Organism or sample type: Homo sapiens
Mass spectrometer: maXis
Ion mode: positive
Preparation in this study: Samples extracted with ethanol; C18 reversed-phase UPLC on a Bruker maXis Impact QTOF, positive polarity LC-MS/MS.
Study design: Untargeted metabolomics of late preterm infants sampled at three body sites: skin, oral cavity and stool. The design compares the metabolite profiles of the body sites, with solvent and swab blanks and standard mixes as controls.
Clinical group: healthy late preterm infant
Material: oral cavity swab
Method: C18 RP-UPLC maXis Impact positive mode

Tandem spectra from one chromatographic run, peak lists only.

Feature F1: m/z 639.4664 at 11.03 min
strong (>30%): 117.092 175.134 380.248 389.253 409.269 438.290 447.294 467.312 505.338 563.382

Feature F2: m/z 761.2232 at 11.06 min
strong (>30%): 117.092 175.134 380.248 409.270 438.290 447.293 467.312 496.331 505.338 737.505

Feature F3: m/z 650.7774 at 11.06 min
strong (>30%): 648.110 648.445 648.780
medium (5-30%): 337.105 649.115
weak (<5%): 174.073 249.064 505.337 563.378 621.419

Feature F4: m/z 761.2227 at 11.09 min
strong (>30%): 117.092 175.133 409.268 438.288 447.295 467.310 496.331 525.352 679.460 737.502

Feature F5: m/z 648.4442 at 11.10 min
strong (>30%): 648.445
medium (5-30%): 337.105 380.247 389.253 409.268 447.294 467.310 505.336 563.378 621.421

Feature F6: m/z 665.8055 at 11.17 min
strong (>30%): 117.092 175.134 389.252 409.268 447.294 467.308 496.333 505.336 563.379 621.414

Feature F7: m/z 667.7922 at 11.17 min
strong (>30%): 667.792
medium (5-30%): 117.091 389.251 409.270 438.289 447.291 467.313 505.335 563.375 621.418

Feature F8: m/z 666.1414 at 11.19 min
strong (>30%): 117.091 175.134 380.247 389.254 409.270 438.290 447.295 505.336 563.376 621.421

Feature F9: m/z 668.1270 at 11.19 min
strong (>30%): 668.127
medium (5-30%): 117.092 389.252 409.270 438.291 447.294 467.312 505.335 563.380 621.419

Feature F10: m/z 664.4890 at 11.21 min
strong (>30%): 117.092 389.252 409.269 438.290 447.294 467.309 496.330 505.336 563.379 621.420

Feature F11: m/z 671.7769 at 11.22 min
strong (>30%): 668.128 668.461 668.798
medium (5-30%): 174.075 203.094 249.064 505.335 621.417 667.795 669.131

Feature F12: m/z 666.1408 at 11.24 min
strong (>30%): 117.092 389.252 409.269 438.290 447.295 467.311 496.331 505.335 563.376 621.418
